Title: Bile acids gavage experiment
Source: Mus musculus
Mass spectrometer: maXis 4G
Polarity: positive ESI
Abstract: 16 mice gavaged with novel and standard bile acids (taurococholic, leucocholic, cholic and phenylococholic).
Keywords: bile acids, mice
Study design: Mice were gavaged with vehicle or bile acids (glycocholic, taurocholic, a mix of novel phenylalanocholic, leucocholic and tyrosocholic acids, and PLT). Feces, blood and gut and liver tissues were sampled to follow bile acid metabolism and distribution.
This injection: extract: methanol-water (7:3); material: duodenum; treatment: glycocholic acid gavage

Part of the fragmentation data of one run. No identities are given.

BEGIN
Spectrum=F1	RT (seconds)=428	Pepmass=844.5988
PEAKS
146.986:7
341.312:12
482.320:10
487.276:43
488.283:11
545.325:5
546.350:100
547.353:52
548.354:7
END

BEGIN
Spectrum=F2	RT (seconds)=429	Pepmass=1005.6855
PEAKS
184.074:63
482.321:11
522.351:9
523.361:4
524.369:100
525.372:33
526.286:10
526.374:5
END

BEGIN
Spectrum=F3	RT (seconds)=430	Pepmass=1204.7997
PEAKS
482.323:100
483.326:27
963.641:32
964.649:16
965.646:5
END

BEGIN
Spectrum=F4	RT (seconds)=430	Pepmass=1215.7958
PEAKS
184.068:6
341.300:5
464.307:6
482.322:100
483.323:29
484.326:8
504.244:5
504.305:67
505.310:25
734.576:32
735.566:14
963.645:15
964.635:13
965.661:10
985.614:15
986.625:9
986.660:8
987.626:7
END

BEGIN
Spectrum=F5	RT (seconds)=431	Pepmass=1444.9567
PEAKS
482.321:53
483.325:12
963.640:100
964.642:47
965.642:13
1444.967:5
END

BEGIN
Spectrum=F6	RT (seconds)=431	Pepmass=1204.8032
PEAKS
482.320:100
483.322:27
504.310:6
963.640:27
964.648:13
965.632:7
END

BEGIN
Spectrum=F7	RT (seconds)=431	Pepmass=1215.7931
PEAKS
464.317:6
465.310:5
482.318:100
483.320:27
484.315:7
504.306:60
505.303:14
524.349:5
732.518:5
732.586:6
734.567:68
735.510:5
735.571:19
963.634:35
964.654:10
985.613:19
986.608:9
987.614:7
END

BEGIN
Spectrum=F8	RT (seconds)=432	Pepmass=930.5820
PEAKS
184.077:5
198.053:4
216.066:10
310.311:9
341.302:89
342.308:21
421.267:11
464.310:25
465.317:7
482.320:100
483.327:22
484.325:5
524.367:13
525.371:7
546.354:13
547.344:7
END

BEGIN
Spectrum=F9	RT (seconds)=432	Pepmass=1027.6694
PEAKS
104.111:7
487.285:4
524.369:14
546.350:100
547.355:26
548.353:4
END

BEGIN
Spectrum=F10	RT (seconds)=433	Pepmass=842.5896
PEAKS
104.111:20
487.280:15
488.286:7
546.347:100
547.354:25
END

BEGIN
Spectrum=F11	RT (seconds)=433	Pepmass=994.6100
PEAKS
104.108:12
482.324:7
487.278:9
524.368:16
546.349:100
547.350:37
548.348:8
END

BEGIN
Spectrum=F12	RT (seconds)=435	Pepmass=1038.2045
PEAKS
184.074:4
524.368:100
525.368:41
526.330:5
526.380:10
546.350:67
547.356:24
548.362:6
1027.682:6
END

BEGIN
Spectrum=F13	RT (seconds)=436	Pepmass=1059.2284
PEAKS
524.369:72
525.313:4
525.369:26
526.375:6
546.350:100
547.355:38
548.336:5
1047.734:18
1048.753:16
1049.745:6
1057.619:5
END

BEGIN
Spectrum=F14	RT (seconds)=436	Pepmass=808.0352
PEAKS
104.112:17
184.074:37
487.278:10
524.366:9
546.349:100
547.353:23
548.360:6
END

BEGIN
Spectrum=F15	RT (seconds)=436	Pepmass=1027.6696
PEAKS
104.111:9
184.074:5
487.275:5
524.368:87
525.370:13
546.353:100
547.350:33
548.361:4
END

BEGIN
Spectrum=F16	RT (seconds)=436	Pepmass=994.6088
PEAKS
104.112:12
487.282:5
524.374:7
525.372:4
546.352:100
547.351:31
END

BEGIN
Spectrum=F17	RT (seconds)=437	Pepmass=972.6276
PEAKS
104.111:6
184.074:10
524.368:100
525.372:26
END

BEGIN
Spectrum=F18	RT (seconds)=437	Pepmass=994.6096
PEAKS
104.111:13
487.276:11
524.367:20
525.368:7
546.350:100
547.352:32
548.357:6
END

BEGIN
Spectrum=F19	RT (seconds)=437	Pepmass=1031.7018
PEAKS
104.111:11
184.075:7
508.331:5
524.369:100
525.370:25
546.350:42
547.353:14
548.292:5
548.362:5
END

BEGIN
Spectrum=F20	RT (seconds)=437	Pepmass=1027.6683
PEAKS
104.110:13
184.075:4
487.274:6
504.306:5
506.359:4
524.368:75
525.371:15
546.349:100
547.352:29
548.283:6
END

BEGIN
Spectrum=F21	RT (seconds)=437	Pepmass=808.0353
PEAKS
104.112:14
184.073:41
524.371:12
546.349:100
547.355:22
END

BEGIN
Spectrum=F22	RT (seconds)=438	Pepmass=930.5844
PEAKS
104.110:8
155.010:8
184.071:9
185.077:6
216.027:6
247.053:8
313.271:12
341.303:79
342.308:18
387.033:6
421.281:7
464.311:24
482.322:100
483.326:16
524.371:67
525.373:14
546.347:30
547.358:19
END

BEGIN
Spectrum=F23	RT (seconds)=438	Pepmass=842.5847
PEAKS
104.111:29
487.274:47
488.278:9
546.350:100
547.354:26
548.359:8
END

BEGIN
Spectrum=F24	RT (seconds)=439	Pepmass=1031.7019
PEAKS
104.110:14
184.075:12
341.299:4
487.279:5
508.339:6
524.366:100
525.368:27
526.372:6
546.349:73
547.351:26
548.296:5
548.359:4
END

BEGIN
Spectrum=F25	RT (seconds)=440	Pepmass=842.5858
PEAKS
104.110:22
184.075:8
487.273:28
546.349:100
547.353:25
548.356:5
END

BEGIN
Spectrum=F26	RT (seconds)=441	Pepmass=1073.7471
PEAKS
104.111:25
184.073:6
524.368:31
525.375:12
546.349:100
547.350:30
548.294:15
548.356:10
549.301:5
550.383:70
551.390:18
552.376:5
572.366:5
1069.712:5
1070.720:4
1073.751:13
END

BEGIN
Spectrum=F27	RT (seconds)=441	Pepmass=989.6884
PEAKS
104.111:6
184.074:6
341.302:5
466.327:47
467.332:13
524.368:100
525.369:33
526.308:4
526.376:5
546.352:10
END

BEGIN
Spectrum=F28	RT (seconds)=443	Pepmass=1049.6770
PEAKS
184.074:6
341.303:21
342.309:5
421.270:11
508.303:10
524.370:100
525.371:31
526.312:51
526.370:6
527.318:11
546.359:4
END

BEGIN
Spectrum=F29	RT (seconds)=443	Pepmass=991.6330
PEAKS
104.111:9
184.076:14
312.322:8
341.302:18
423.287:7
448.317:12
466.329:100
467.331:33
468.336:10
482.320:6
506.361:6
524.369:78
525.372:35
526.306:9
526.377:7
546.349:32
547.350:11
548.290:6
END

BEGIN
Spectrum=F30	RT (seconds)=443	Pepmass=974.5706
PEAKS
104.113:12
106.056:10
173.020:7
184.074:24
260.061:9
341.303:92
342.307:28
354.282:8
421.272:35
466.331:12
508.306:35
509.309:9
524.366:100
525.372:29
526.314:64
526.373:11
527.321:16
546.351:12
END

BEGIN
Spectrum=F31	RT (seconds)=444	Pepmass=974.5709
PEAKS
104.110:11
106.051:27
155.012:13
184.072:11
242.042:14
260.050:11
341.305:100
342.309:38
354.296:16
421.271:63
508.299:41
509.313:13
524.369:80
525.377:39
526.312:92
526.385:13
527.308:35
546.349:11
END

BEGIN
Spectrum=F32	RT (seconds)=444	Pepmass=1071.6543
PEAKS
524.369:5
546.350:59
547.356:16
548.296:100
548.361:5
549.298:21
550.305:5
550.387:14
END

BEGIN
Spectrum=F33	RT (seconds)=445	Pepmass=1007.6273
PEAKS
184.076:11
341.304:30
342.316:10
421.274:6
464.315:11
465.309:11
481.371:5
482.323:100
483.322:37
484.330:6
508.306:6
524.364:31
525.365:14
526.311:29
527.312:11
546.356:15
547.354:9
548.290:14
END

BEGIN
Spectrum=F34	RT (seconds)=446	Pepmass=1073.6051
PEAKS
524.374:5
525.365:5
546.350:41
547.353:10
548.291:100
549.298:34
550.303:7
550.389:15
551.388:5
END

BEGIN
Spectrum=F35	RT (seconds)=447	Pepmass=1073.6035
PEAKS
546.350:31
547.355:8
548.295:100
549.302:27
550.291:6
550.391:10
END

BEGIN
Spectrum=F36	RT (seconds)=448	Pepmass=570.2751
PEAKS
86.105:13
104.113:13
121.106:5
124.942:16
146.986:6
211.963:5
241.280:6
313.258:11
323.257:7
427.190:6
465.232:100
466.232:18
483.248:70
484.239:22
513.293:53
514.293:7
END

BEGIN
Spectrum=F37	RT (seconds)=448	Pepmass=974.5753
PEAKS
104.110:20
106.053:19
260.056:11
341.303:100
342.307:27
343.310:8
355.292:8
421.264:36
421.312:7
496.329:11
508.310:32
509.309:10
524.370:18
525.376:9
526.315:86
527.286:11
548.293:21
592.270:9
END

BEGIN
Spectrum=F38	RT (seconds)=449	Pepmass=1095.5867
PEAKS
104.113:6
159.092:8
184.073:10
341.298:7
483.253:10
497.357:6
508.297:7
524.370:13
526.332:7
546.345:16
547.354:8
548.280:9
551.415:9
570.280:100
571.272:15
572.357:9
573.394:8
742.569:6
END

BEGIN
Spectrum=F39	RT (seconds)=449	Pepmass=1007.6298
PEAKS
88.043:7
184.078:8
341.302:47
342.308:27
354.290:12
464.312:21
471.251:9
482.320:100
483.326:23
484.311:10
508.296:9
509.294:8
524.366:27
526.310:25
527.322:12
546.357:14
547.363:12
548.289:14
END

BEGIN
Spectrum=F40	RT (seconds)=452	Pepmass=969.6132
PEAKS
106.055:14
260.050:12
268.253:4
341.302:100
342.306:19
351.250:5
354.300:8
421.271:35
422.272:12
482.308:4
508.299:27
509.301:6
524.369:15
525.369:10
526.313:63
527.316:15
644.005:5
END

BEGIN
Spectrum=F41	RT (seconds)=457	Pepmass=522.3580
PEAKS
86.101:5
104.112:17
125.004:5
184.074:100
185.077:5
341.303:24
END

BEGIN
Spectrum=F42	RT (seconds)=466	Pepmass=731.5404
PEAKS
184.074:32
377.264:100
378.268:22
END

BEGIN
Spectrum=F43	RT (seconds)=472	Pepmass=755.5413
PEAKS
184.074:20
377.264:28
378.267:7
401.264:100
402.267:26
END

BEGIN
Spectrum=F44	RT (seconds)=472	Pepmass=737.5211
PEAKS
184.074:100
185.078:8
263.235:4
377.265:6
378.269:12
379.271:9
411.200:6
734.566:15
735.571:11
END

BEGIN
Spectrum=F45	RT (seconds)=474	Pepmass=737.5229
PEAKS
184.074:100
185.076:5
378.267:5
734.567:14
735.574:12
END

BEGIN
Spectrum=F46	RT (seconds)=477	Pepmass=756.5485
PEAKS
146.984:19
184.074:100
377.264:29
378.266:6
401.264:78
402.268:24
403.276:6
551.501:6
573.486:8
697.482:8
698.477:4
756.546:12
END

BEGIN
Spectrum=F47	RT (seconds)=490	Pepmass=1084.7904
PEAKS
754.531:8
756.548:100
757.551:52
758.554:14
END

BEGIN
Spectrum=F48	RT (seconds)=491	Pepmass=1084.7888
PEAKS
697.476:6
754.538:5
756.550:100
757.555:49
758.555:11
END

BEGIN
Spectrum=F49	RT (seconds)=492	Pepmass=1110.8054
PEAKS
723.490:11
756.548:9
757.554:10
780.545:12
782.566:100
783.573:49
784.573:16
END

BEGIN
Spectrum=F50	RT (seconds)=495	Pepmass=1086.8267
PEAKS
146.982:5
697.478:11
756.554:100
757.554:50
758.557:16
759.578:4
END

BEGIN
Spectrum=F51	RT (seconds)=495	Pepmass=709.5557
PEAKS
184.073:4
353.264:100
354.268:20
377.264:8
379.281:93
380.286:19
381.287:5
END

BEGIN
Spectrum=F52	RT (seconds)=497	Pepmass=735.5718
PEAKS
184.074:81
185.078:5
379.280:100
380.284:24
END

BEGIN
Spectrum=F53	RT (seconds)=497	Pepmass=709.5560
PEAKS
353.265:100
354.268:22
377.266:4
379.280:76
380.284:19
END

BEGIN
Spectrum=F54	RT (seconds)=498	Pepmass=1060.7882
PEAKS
697.477:8
756.551:100
757.552:43
758.553:13
END

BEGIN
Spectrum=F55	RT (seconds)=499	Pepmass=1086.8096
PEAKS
146.985:9
697.492:6
699.482:5
723.496:15
756.548:74
757.557:31
758.542:9
780.556:12
781.607:5
782.567:100
783.573:52
784.580:21
785.577:6
1083.747:6
END

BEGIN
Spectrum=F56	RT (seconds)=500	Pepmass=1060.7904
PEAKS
349.209:13
697.466:10
756.417:4
756.552:100
757.551:50
758.567:13
782.567:7
END

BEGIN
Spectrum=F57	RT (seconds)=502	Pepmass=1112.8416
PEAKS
697.481:6
754.529:5
756.467:4
756.549:100
757.553:53
758.556:14
END

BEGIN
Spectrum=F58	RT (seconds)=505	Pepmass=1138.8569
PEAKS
723.490:7
756.556:5
780.547:26
781.554:9
782.564:100
783.571:47
784.577:16
END

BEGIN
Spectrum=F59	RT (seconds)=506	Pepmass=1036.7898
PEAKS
325.210:55
326.213:12
573.485:4
697.477:10
756.549:100
757.554:50
758.561:12
END

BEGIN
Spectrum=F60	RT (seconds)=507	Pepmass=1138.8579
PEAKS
723.493:4
780.549:19
781.550:9
782.562:100
783.570:46
784.572:14
END

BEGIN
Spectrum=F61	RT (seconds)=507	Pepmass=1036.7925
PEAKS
325.210:56
326.212:9
573.480:4
697.481:10
698.486:5
756.472:5
756.549:100
757.552:64
758.566:14
END

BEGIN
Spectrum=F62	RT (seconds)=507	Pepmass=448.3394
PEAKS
91.061:7
119.051:17
121.109:4
123.060:5
136.078:100
137.085:8
165.054:49
166.063:9
169.020:6
182.081:34
183.044:5
192.113:5
201.119:4
207.097:4
292.168:5
END

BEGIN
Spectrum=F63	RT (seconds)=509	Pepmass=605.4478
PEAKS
104.111:5
111.085:5
113.062:5
141.079:4
162.909:5
184.077:15
239.126:4
301.138:5
325.211:100
326.214:11
327.212:9
363.204:4
380.287:5
END

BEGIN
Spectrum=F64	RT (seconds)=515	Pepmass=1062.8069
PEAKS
205.142:5
579.364:5
696.410:5
697.487:6
755.560:5
756.547:100
757.552:47
758.546:10
782.577:7
END

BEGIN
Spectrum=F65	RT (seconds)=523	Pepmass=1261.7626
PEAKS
186.075:4
204.086:20
205.092:6
366.136:100
367.144:24
368.137:9
572.518:5
END

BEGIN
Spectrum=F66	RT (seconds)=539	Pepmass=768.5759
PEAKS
86.103:6
133.087:8
135.010:11
146.984:24
147.103:7
164.010:11
165.096:6
184.073:100
185.083:6
202.160:5
205.145:5
253.157:5
285.073:5
341.301:5
584.364:5
627.517:6
709.503:9
710.508:5
END

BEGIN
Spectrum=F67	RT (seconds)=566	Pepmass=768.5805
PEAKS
111.120:10
123.043:7
146.984:40
164.012:15
184.074:100
185.077:6
247.177:7
270.985:8
323.137:8
341.307:18
438.291:8
551.544:7
563.540:16
564.549:8
625.509:8
627.536:24
709.500:26
768.580:10
END

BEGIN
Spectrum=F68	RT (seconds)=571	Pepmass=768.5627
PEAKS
133.089:13
146.982:15
158.103:6
184.074:100
191.129:6
203.181:6
205.144:8
213.111:6
266.285:13
284.293:7
285.298:9
341.304:13
425.246:7
438.302:7
439.286:9
627.537:9
628.542:7
709.509:20
END

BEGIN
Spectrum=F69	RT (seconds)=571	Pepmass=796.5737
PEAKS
89.064:15
133.085:16
146.982:19
148.008:8
159.137:6
175.110:7
181.079:6
183.097:7
184.075:100
185.068:12
193.082:8
249.169:7
257.139:6
292.138:7
447.263:6
629.409:6
763.003:6
796.563:6
END

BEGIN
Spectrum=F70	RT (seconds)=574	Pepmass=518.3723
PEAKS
135.007:5
249.069:12
305.128:40
306.132:7
361.190:100
362.188:19
417.252:31
418.254:7
419.254:6
473.314:7
474.317:5
END

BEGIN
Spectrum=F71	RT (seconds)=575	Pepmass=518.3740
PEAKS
135.002:5
167.078:4
249.071:9
305.128:24
361.190:100
362.195:22
417.252:31
473.322:4
481.284:4
END

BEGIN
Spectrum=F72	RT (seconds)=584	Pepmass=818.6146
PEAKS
101.061:5
115.116:6
146.983:5
147.102:11
171.112:7
179.073:6
184.074:100
186.079:9
191.131:8
257.173:6
309.142:5
387.144:5
462.274:8
481.286:17
697.474:9
750.501:5
756.535:6
816.608:6
END

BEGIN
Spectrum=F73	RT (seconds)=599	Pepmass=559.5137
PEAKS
134.022:4
137.100:5
158.964:6
184.144:3
197.081:3
198.994:4
216.915:4
234.038:4
249.150:4
311.114:3
371.363:3
402.164:4
420.207:3
557.450:6
559.513:100
END

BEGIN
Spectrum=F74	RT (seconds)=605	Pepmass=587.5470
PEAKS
123.052:6
135.000:5
176.994:5
191.024:5
216.126:5
223.091:9
244.972:5
270.967:5
300.298:5
301.137:5
306.128:5
309.175:5
445.257:5
475.404:5
497.338:5
531.510:6
573.449:5
587.544:100
END
